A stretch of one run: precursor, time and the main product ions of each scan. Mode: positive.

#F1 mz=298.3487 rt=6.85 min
136.928:36 154.938:22 158.189:36 158.961:23 162.938:23 184.073:44 186.218:58 192.954:23 219.184:29 298.347:100

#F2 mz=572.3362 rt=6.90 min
104.108:33 106.054:28 131.083:27 184.072:100 292.036:26 325.173:28 389.299:38 445.264:77 446.253:30 504.339:34

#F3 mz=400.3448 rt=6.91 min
119.085:57 132.106:37 147.018:41 147.119:36 152.990:43 171.118:60 296.297:38 298.054:37 333.137:38 400.344:100

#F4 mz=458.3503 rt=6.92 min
89.923:22 135.057:22 145.062:21 230.134:49 244.194:22 270.162:47 271.059:23 283.139:25 286.203:98 342.262:100

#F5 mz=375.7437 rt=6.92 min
103.054:40 155.073:44 207.999:43 251.081:45 270.166:42 295.103:40 327.130:100 346.132:57 354.173:43 374.226:43

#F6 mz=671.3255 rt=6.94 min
265.000:41 283.012:45 333.158:25 419.191:38 431.312:19 491.253:32 491.262:30 653.348:19 669.428:30 671.317:100

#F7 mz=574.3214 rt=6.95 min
98.984:24 104.106:22 173.022:17 184.072:100 185.076:23 279.158:18 325.170:21 389.304:30 445.279:15 572.366:18

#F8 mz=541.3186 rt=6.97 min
265.138:11 271.131:45 272.142:11 291.226:12 293.171:100 294.176:15 297.187:21 383.257:8 455.255:9 479.266:11

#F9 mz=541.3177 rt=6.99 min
131.085:7 270.315:9 271.130:46 272.134:15 273.151:8 291.229:10 293.171:100 294.175:31 297.181:16 469.283:8

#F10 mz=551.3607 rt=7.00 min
104.108:43 271.130:77 301.139:100 304.185:37 305.210:43 306.372:43 307.145:66 307.188:57 365.310:38 519.835:38

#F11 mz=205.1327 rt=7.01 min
103.061:57 115.055:43 115.965:40 116.059:65 116.945:40 121.064:43 122.075:41 128.061:100 142.074:49 145.098:50

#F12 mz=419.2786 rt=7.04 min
117.066:16 129.065:10 131.085:13 145.096:11 182.105:10 205.081:12 209.103:13 253.215:10 293.138:12 419.276:100

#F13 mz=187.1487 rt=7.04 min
115.055:100 117.065:76 128.956:45 129.069:78 131.086:48 145.099:83 155.085:57 158.112:50 159.117:45 172.109:50

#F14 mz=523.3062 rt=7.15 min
124.997:14 184.070:54 215.127:13 270.310:22 271.130:15 272.143:20 273.145:100 274.153:18 341.302:73 342.304:14

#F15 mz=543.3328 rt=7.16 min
111.056:13 212.992:13 270.312:58 271.137:21 273.143:46 291.228:17 293.169:100 294.171:33 297.184:14 469.067:14

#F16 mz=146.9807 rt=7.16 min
105.042:35 106.073:25 116.057:35 119.066:49 121.965:44 123.963:41 133.076:100 134.097:30

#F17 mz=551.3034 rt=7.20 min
147.110:4 270.313:38 271.319:14 273.141:16 274.150:5 277.148:5 293.172:5 301.139:100 302.144:24 303.147:4

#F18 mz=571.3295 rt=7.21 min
184.066:16 286.138:14 291.228:14 293.173:49 297.146:12 297.181:12 301.139:100 302.144:39 445.249:12 569.334:13

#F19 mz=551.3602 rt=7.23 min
270.314:15 271.313:15 273.142:17 279.118:5 293.169:5 301.140:58 302.143:15 303.143:6 341.291:5 551.353:100

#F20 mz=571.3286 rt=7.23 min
254.141:13 270.315:12 291.229:24 293.170:47 294.169:28 297.181:22 301.138:100 302.145:29 319.168:15 466.235:15

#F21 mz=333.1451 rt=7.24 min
91.057:64 92.857:55 120.104:59 129.067:71 137.096:57 145.101:100 172.124:65 210.017:59 275.122:67 331.208:67

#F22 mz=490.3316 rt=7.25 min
365.150:20 367.309:24 401.166:29 419.183:20 419.301:20 447.280:100 448.285:68 449.292:21 487.357:34 488.362:20

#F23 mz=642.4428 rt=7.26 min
104.105:28 132.100:20 166.117:10 333.141:16 364.224:15 366.327:28 465.243:10 578.273:14 640.405:19 642.436:100

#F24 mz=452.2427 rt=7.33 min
139.075:45 205.129:42 312.186:41 332.206:57 333.198:49 338.688:47 339.161:42 391.207:43 433.281:100 433.308:55

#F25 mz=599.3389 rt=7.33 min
287.137:20 297.181:21 298.184:22 311.157:39 312.158:36 315.190:42 333.148:23 336.136:20 341.301:45 349.179:100

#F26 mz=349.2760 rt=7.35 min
93.078:15 109.064:26 123.081:59 135.078:23 179.141:100 180.146:16 274.887:17 275.211:18 294.212:26 349.271:33

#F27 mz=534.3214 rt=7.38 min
104.106:14 285.146:12 293.166:18 429.272:14 447.281:100 448.283:27 473.299:39 474.303:21 531.381:34 532.377:17

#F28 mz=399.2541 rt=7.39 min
114.091:66 131.085:75 136.921:69 154.939:79 159.051:100 165.123:71 192.872:84 197.010:84 213.989:65 311.296:75

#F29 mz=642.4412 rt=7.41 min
91.051:23 200.969:27 252.200:22 293.170:47 366.328:37 371.260:30 377.232:27 408.251:22 612.254:23 642.436:100

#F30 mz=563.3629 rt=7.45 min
219.139:33 284.178:33 292.685:75 299.153:35 310.108:30 311.255:100 315.126:33 315.236:38 385.310:58 563.364:58

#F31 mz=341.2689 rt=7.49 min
118.073:74 147.119:69 159.074:100 167.091:89 187.092:79 192.143:69 262.870:82 275.098:70 285.845:82 296.333:82

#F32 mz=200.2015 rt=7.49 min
96.027:36 100.990:58 105.064:42 116.972:38 124.991:39 133.096:52 156.963:100 158.968:55 169.010:43 183.998:39

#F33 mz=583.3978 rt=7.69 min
157.099:45 215.144:62 233.191:41 241.056:40 286.302:47 325.177:40 326.178:60 433.256:60 447.287:62 583.391:100

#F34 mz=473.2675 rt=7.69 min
219.010:32 225.071:66 237.025:32 322.163:62 325.175:52 330.120:35 431.171:100 432.170:54 457.364:32 471.258:36

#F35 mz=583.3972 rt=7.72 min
186.121:40 275.191:26 286.310:33 286.353:24 299.156:46 325.178:40 369.212:27 448.776:26 581.341:24 583.390:100

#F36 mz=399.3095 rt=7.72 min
96.090:25 111.123:24 113.094:26 125.059:29 153.128:41 156.093:23 219.177:24 308.225:33 344.286:24 399.305:100

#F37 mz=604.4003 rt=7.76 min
155.080:14 299.161:14 300.157:9 301.139:26 302.208:21 307.152:7 325.176:100 326.179:24 389.265:8 533.345:11

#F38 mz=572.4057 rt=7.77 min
117.087:11 186.120:15 267.186:10 272.134:12 302.206:12 325.177:100 326.175:41 327.182:11 331.207:11 570.348:12

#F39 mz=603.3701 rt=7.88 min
187.850:4 223.091:4 283.123:4 299.158:5 301.139:10 301.174:24 302.197:10 325.176:100 326.180:21 425.321:4

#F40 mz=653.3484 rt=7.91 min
267.121:28 296.138:24 323.189:39 325.175:100 326.181:25 348.198:28 415.180:23 575.315:18 576.308:19 653.345:39

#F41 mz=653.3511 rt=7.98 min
267.123:31 300.154:15 323.188:44 325.174:100 326.177:16 349.164:18 349.200:15 349.234:17 415.174:17 635.346:16

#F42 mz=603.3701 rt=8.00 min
293.140:8 301.146:10 301.173:18 323.176:10 323.213:10 325.175:100 326.179:17 327.230:10 601.346:10 601.408:14

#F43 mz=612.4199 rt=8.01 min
173.126:62 181.126:70 293.127:86 333.277:94 337.090:66 522.639:67 553.328:81 554.336:64 609.317:100 609.352:81

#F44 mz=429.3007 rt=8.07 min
123.080:47 161.136:52 172.994:100 209.152:51 225.941:64 315.186:53 318.264:49 343.190:71 348.200:48 373.219:49

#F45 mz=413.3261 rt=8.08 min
113.000:45 135.043:61 150.973:46 153.054:100 295.189:54 301.169:63 331.213:78 332.213:62 397.294:51 405.247:54

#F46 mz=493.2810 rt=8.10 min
181.094:74 183.066:81 185.079:75 207.062:74 288.922:92 324.144:73 371.222:68 381.159:71 435.269:88 493.284:100

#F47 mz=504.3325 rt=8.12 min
165.082:37 179.070:43 197.077:48 236.126:44 271.131:42 444.304:58 501.375:54 502.318:64 502.377:38 504.325:100

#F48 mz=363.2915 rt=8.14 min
107.082:33 109.062:33 123.081:57 176.075:33 179.144:100 223.144:33 241.065:35 307.218:62 323.231:35 361.231:49

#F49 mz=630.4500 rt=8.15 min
117.087:88 157.122:45 175.133:100 186.122:74 313.189:50 327.189:67 327.214:48 349.200:72 389.254:60 447.295:57

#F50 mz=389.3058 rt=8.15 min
106.073:48 119.086:48 123.080:43 175.080:44 214.115:43 223.055:43 343.194:82 344.190:57 360.294:42 361.195:100

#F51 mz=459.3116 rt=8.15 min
254.195:17 257.118:20 301.172:18 316.244:16 320.225:26 335.148:20 380.313:19 420.831:16 457.351:75 459.306:100

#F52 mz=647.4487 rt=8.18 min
223.095:5 257.056:5 335.217:100 336.222:16 337.220:5 343.193:38 344.199:19 361.203:20 362.208:5 377.331:6

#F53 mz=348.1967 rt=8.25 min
148.080:23 179.141:41 203.139:21 219.174:100 219.201:24 233.113:22 255.127:24 267.138:47 293.207:63 335.150:38

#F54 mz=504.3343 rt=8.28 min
179.068:39 197.079:82 218.115:27 236.128:60 253.145:39 335.261:23 390.199:31 419.321:31 444.306:36 504.328:100

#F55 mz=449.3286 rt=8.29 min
171.090:44 204.060:44 236.166:57 335.213:79 336.230:56 389.318:36 390.170:41 431.319:37 432.318:49 447.285:100

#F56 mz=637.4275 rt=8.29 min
277.117:22 325.268:53 335.219:94 369.194:20 375.232:22 376.299:20 496.315:20 545.394:20 574.351:20 637.425:100

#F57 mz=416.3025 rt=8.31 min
107.047:18 107.087:18 110.104:18 125.062:48 135.043:55 153.054:100 154.064:20 160.081:19 171.066:39 369.215:33

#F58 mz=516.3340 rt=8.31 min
145.075:26 171.072:28 202.123:30 213.076:34 248.126:100 266.134:47 335.222:42 400.247:34 456.313:36 516.331:87

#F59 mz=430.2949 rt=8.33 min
120.087:38 138.986:49 182.022:35 202.122:40 242.911:44 311.298:35 318.167:82 330.251:42 427.320:36 430.298:100

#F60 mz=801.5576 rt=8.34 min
165.123:23 181.124:21 389.188:21 401.296:20 403.286:61 421.257:100 422.259:25 435.240:23 516.326:30 615.525:21

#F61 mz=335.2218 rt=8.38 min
119.083:58 131.081:40 151.111:39 164.985:49 168.023:100 180.053:44 183.001:63 224.125:44 233.121:39 333.186:56

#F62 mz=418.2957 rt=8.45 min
120.030:21 159.120:20 175.985:17 196.142:20 306.165:56 332.291:17 349.231:17 351.221:23 371.262:20 418.292:100

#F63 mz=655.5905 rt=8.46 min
233.179:9 275.158:8 278.201:8 337.277:7 339.286:100 340.290:27 341.289:8 351.228:10 352.226:12 368.318:7

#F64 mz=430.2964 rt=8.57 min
149.054:4 244.092:5 262.102:4 318.164:62 319.169:13 373.304:5 375.223:5 427.339:5 428.347:6 430.291:100

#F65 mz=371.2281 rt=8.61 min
111.012:40 165.161:46 185.125:40 211.062:58 225.045:42 227.089:42 253.107:100 258.068:40 309.155:48 369.437:40

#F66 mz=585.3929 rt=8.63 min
317.181:30 335.217:19 421.254:100 422.260:19 483.211:23 525.363:25 544.228:21 583.356:19 583.565:22 585.386:49

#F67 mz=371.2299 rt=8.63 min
121.093:34 135.110:30 150.060:29 199.062:36 211.060:33 211.094:28 212.914:27 221.082:30 369.216:27 371.224:100

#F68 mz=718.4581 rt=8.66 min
239.065:21 335.215:24 337.120:19 377.233:26 387.191:20 409.193:18 657.438:22 715.454:47 716.438:52 718.454:100

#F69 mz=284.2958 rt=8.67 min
86.899:40 102.094:53 109.106:37 111.079:40 117.104:37 118.946:40 127.006:49 129.065:38 153.129:39 284.293:100

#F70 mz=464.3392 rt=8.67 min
149.095:43 150.100:35 180.099:36 191.104:60 232.132:100 250.142:95 278.136:33 306.206:32 352.207:30 377.241:24

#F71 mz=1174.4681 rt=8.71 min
221.115:10 407.187:11 474.402:11 484.842:12 486.325:10 586.034:11 586.467:10 587.227:100 588.230:75 589.247:18

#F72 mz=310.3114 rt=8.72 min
97.065:61 100.079:62 109.101:97 110.108:53 125.093:54 130.032:55 136.926:52 150.072:65 210.120:100 244.159:53

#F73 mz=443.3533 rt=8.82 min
149.057:13 167.135:13 247.130:15 319.200:14 339.077:14 371.303:16 399.249:16 441.313:18 441.355:100 443.352:70

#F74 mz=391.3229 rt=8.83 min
95.084:17 124.083:18 148.048:17 160.055:18 179.140:100 219.098:20 231.117:16 335.252:20 389.252:39 391.324:25

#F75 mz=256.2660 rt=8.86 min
98.094:74 99.099:45 116.967:48 126.131:40 131.088:36 138.126:37 156.078:40 196.206:36 210.221:41 238.252:100

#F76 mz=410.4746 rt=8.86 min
95.088:7 185.038:6 186.222:8 187.108:6 189.094:6 257.183:6 279.248:6 283.200:6 408.493:7 410.471:100

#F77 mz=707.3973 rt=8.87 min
175.136:25 346.157:45 363.281:22 364.175:38 399.233:30 459.230:25 610.521:23 704.439:25 705.450:26 707.391:100

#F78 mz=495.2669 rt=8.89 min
133.100:16 137.142:15 191.181:15 238.086:16 250.085:15 256.262:21 263.096:15 339.343:15 385.234:15 495.260:100

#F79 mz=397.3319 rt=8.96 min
125.970:34 146.107:34 179.101:35 205.025:42 205.127:36 232.071:45 235.141:48 254.290:37 310.301:33 397.326:100

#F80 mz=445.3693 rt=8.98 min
113.059:8 215.180:6 247.211:6 261.183:9 377.257:6 397.965:7 442.366:10 443.307:8 443.341:17 445.363:100

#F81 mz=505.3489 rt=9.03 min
170.873:13 385.143:13 389.262:13 391.213:18 393.226:16 485.393:13 503.254:13 503.335:28 503.409:20 505.346:100

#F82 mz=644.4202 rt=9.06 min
267.091:21 280.158:18 320.148:44 391.308:13 534.294:22 568.412:14 586.394:14 641.422:17 641.463:18 644.413:100

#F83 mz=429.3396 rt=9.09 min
109.099:36 135.113:31 137.131:30 152.081:53 259.207:34 313.216:50 314.214:29 328.236:68 397.308:29 412.333:100

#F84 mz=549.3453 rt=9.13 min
183.064:48 266.135:36 293.175:41 317.170:47 376.184:31 437.214:75 489.314:47 546.368:51 547.373:34 549.341:100

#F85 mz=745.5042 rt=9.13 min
184.072:28 223.085:21 323.109:22 477.312:22 663.478:17 663.513:27 685.479:41 741.515:18 743.457:27 745.493:100

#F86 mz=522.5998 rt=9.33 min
133.984:7 195.137:7 284.295:7 320.196:9 352.141:8 356.894:7 422.318:7 424.328:7 455.225:7 522.596:100

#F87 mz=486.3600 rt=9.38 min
244.099:3 254.245:3 257.259:3 262.101:9 319.263:3 374.157:3 374.228:66 375.235:8 484.553:3 486.353:100

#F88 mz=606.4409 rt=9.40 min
189.128:40 235.093:35 235.130:52 236.135:33 258.151:76 276.157:55 322.160:39 336.180:100 434.292:66 448.367:39

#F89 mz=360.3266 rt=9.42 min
124.120:79 137.066:60 151.108:62 158.962:100 161.987:75 176.032:57 205.084:63 273.151:65 293.133:75 329.108:65

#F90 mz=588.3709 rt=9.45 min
80.973:40 175.078:40 179.106:44 405.325:49 417.281:43 431.241:42 584.974:47 586.384:72 586.459:42 588.368:100

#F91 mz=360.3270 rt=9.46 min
113.056:87 122.976:87 149.096:87 183.108:87 191.104:91 195.104:100 202.122:85 231.102:91 271.037:100 280.156:96

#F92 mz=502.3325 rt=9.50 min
104.106:79 221.118:66 235.134:100 261.154:69 281.137:65 415.318:66 445.325:91 485.386:78 499.405:88 499.793:71

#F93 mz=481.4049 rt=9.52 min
111.081:37 146.086:42 147.997:36 176.112:55 194.120:48 216.935:36 222.111:78 374.223:37 464.522:37 479.368:100

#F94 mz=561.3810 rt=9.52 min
223.092:32 237.113:35 445.360:33 449.240:42 459.395:31 499.412:32 558.486:32 558.497:45 559.423:100 559.470:58

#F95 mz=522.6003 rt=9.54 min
123.114:10 135.117:11 153.163:8 305.283:8 352.321:8 387.684:10 389.356:7 488.337:7 519.376:10 522.595:100

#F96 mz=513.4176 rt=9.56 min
174.967:5 226.951:5 384.045:6 455.043:5 510.318:18 510.559:11 511.288:5 511.387:8 511.557:19 513.412:100

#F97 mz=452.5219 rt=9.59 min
101.944:5 108.054:5 114.093:5 123.116:7 313.201:5 322.241:5 333.198:5 353.141:5 450.276:5 452.518:100

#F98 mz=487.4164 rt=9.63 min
119.079:4 133.082:5 211.094:5 216.917:5 334.787:5 401.347:5 429.405:5 485.215:5 485.397:8 487.410:100

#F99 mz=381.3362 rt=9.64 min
95.082:42 107.965:43 122.062:47 131.085:43 184.888:100 209.074:47 270.120:45 320.178:45 321.248:43 337.137:43

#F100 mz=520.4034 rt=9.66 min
190.123:19 191.105:27 250.144:100 251.150:18 278.141:26 296.144:29 408.276:21 517.425:23 517.467:23 520.399:46

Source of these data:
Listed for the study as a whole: Acropora, Porites
MS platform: maXis
Material: coral or algae tissue disc
Extract: 70% methanol
Setting: Flint island
Transect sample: A
Method: maXis qTOF positive mode
Study: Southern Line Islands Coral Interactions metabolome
